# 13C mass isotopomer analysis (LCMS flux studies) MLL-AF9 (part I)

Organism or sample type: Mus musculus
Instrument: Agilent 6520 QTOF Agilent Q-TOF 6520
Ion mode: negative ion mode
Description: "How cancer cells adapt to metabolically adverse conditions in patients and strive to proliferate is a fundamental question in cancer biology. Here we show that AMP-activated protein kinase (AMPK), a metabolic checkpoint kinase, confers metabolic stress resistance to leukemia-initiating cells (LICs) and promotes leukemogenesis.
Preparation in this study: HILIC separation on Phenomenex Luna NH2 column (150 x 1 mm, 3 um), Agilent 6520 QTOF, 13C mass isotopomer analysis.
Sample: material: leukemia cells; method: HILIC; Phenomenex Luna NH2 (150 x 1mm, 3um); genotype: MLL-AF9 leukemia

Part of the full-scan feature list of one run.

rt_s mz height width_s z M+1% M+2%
1932 737.534 1.9e3 123 - - -
1933 232.923 1.4e3 33 - - -
1934 824.585 1.7e3 6 1 47 -
1935 658.572 4.0e3 273 - - -
1935 634.494 2.2e3 147 - - -
1935 359.114 1.3e3 23 - - -
1936 593.131 1.3e3 38 - - -
1937 804.593 1.8e3 15 - - -
1939 445.130 2.9e3 133 1 27 -
1940 632.515 1.9e3 53 - - -
1940 824.577 1.7e3 10 - - -
1941 235.180 2.2e3 79 - - -
1942 575.495 1.3e3 27 - - -
1944 465.141 4.5e3 18 - - -
1944 764.572 2.0e3 154 - - -
1944 330.077 1.6e3 22 - - -
1945 677.532 2.1e3 43 - - -
1946 655.551 1.5e3 9 - - -
1947 271.154 1.3e3 18 - - -
1947 678.545 1.2e3 135 - - -
1947 878.527 1.2e3 48 - - -
1948 793.558 1.7e3 96 - - -
1949 331.099 1.5e3 52 - - -
1949 359.119 1.4e3 11 - - -
1950 733.569 1.6e3 115 - - -
1950 788.558 1.3e3 38 - - -
1951 274.051 2.1e3 109 - - -
1952 576.492 1.5e3 49 - - -
1952 643.595 1.3e3 103 - - -
1954 311.168 1.8e3 51 - - -
1955 326.035 2.2e3 54 - - -
1955 688.606 1.4e3 40 - - -
1956 518.279 2.7e3 53 - - -
1956 674.488 2.2e3 36 - - -
1956 655.554 1.7e3 99 - - -
1956 639.208 1.6e3 182 - - -
1957 672.601 1.6e3 25 - - -
1958 779.584 2.0e3 154 - - -
1958 676.501 2.0e3 167 - - -
1959 824.582 1.8e3 49 - - -
1960 764.569 1.6e3 9 - - -
1961 329.092 1.9e3 73 - - -
1963 388.131 1.5e3 75 - - -
1965 466.148 1.9e3 12 - - -
1965 407.154 1.3e3 80 - - -
1968 261.055 1.4e3 46 - - -
1971 828.588 1.6e3 143 - - -
1971 833.638 1.3e3 57 - - -
1973 391.287 3.0e3 128 - - -
1973 443.233 2.9e3 90 - - -
1973 525.142 1.3e3 52 - - -
1974 736.530 2.9e3 103 - - -
1974 283.263 2.8e3 174 - - -
1974 865.635 1.5e3 11 - - -
1974 775.151 1.2e3 117 1 51 -
1975 465.142 4.2e3 9 - - -
1978 865.651 1.7e3 59 - - -
1978 907.631 1.3e3 9 - - -
1979 325.181 1.4e3 18 - - -
1979 359.115 1.3e3 71 - - -
1981 330.080 1.7e3 48 - - -
1983 679.533 1.3e3 95 - - -
1985 445.227 1.5e3 40 - - -
1988 865.632 1.7e3 10 - - -
1988 784.562 1.6e3 52 - - -
1989 232.923 2.1e3 115 - - -
1989 271.153 1.3e3 102 - - -
1990 249.974 1.4e3 65 - - -
1991 466.144 1.9e3 25 - - -
1991 757.558 1.6e3 126 1 43 -
1992 261.058 1.5e3 11 - - -
1993 702.519 1.3e3 70 - - -
1997 752.547 1.4e3 31 - - -
1999 674.485 1.9e3 35 - - -
1999 388.131 1.5e3 11 - - -
2000 703.518 1.5e3 11 - - -
2002 657.568 4.0e3 5 - - -
2003 625.459 1.9e3 69 - - -
2003 580.080 1.6e3 25 - - -
2003 259.920 1.5e3 153 - - -
2003 407.156 1.4e3 26 - - -
2004 208.933 2.6e3 169 - - -
2004 331.103 1.5e3 10 - - -
2005 326.035 2.4e3 95 - - -
2005 580.077 1.7e3 30 - - -
2007 274.052 1.9e3 20 - - -
2007 676.501 1.6e3 74 - - -
2007 330.079 1.4e3 15 - - -
2007 331.099 1.3e3 9 - - -
2008 657.561 3.4e3 68 - - -
2008 634.499 2.2e3 32 - - -
2008 235.182 1.5e3 21 - - -
2008 866.593 1.3e3 24 1 43 -
2009 393.279 1.4e3 14 - - -
2012 892.633 4.0e3 81 1 36 16
2012 823.594 1.6e3 13 - - -
2012 388.130 1.5e3 67 - - -
2013 115.075 2.1e3 267 - - -
2014 907.637 2.4e3 92 - - -
2014 675.336 1.6e3 88 - - -
2014 639.209 1.5e3 68 - - -
2016 465.149 4.7e3 66 - - -
2018 809.591 1.4e3 88 - - -
2018 866.606 1.4e3 23 - - -
2019 906.635 3.7e3 98 - - -
2019 672.597 1.5e3 53 - - -
2022 700.510 1.7e3 29 - - -
2023 289.058 2.5e3 83 - - -
2023 893.641 1.4e3 14 - - -
2024 770.561 1.5e3 43 - - -
2024 708.608 1.4e3 106 - - -
2026 671.616 1.9e3 139 - - -
2027 393.276 1.4e3 34 - - -
2027 698.516 1.3e3 27 - - -
2028 445.230 1.3e3 17 - - -
2029 389.307 1.4e3 89 - - -
2031 330.082 1.3e3 13 - - -
2035 822.595 2.3e3 42 - - -
2039 679.535 1.4e3 43 - - -
2042 865.612 2.1e3 55 - - -
2042 665.528 1.3e3 102 - - -
2043 701.514 2.2e3 62 - - -
2045 281.248 1.4e3 26 - - -
2046 672.597 1.6e3 29 - - -
2046 331.101 1.3e3 32 - - -
2050 235.180 2.0e3 51 - - -
2050 121.029 1.4e3 61 - - -
2051 329.092 1.7e3 46 - - -
2053 171.137 1.6e3 94 - - -
2054 733.578 1.5e3 13 - - -
2055 831.609 1.3e3 27 - - -
2056 465.152 4.4e3 14 - - -
2056 525.142 1.2e3 58 1 39 -
2057 443.235 2.3e3 46 - - -
2058 820.598 2.5e3 19 - - -
2058 821.615 1.8e3 44 - - -
2061 866.590 1.5e3 47 - - -
2063 671.615 1.7e3 28 - - -
2064 655.556 1.6e3 29 - - -
2066 712.527 1.3e3 90 - - -
2067 776.552 1.5e3 20 - - -
2067 330.079 1.3e3 47 - - -
2068 784.562 2.1e3 39 - - -
2069 824.499 1.9e3 50 - - -
2069 672.595 1.7e3 30 - - -
2072 820.608 2.4e3 14 - - -
2075 832.632 2.3e3 184 - - -
2077 466.151 1.9e3 29 - - -
2077 674.566 1.3e3 26 - - -
2079 359.115 1.7e3 29 - - -
2081 619.435 1.3e3 40 - - -
2082 809.584 1.8e3 73 - - -
2094 208.935 1.8e3 15 - - -
2096 672.594 1.8e3 24 - - -
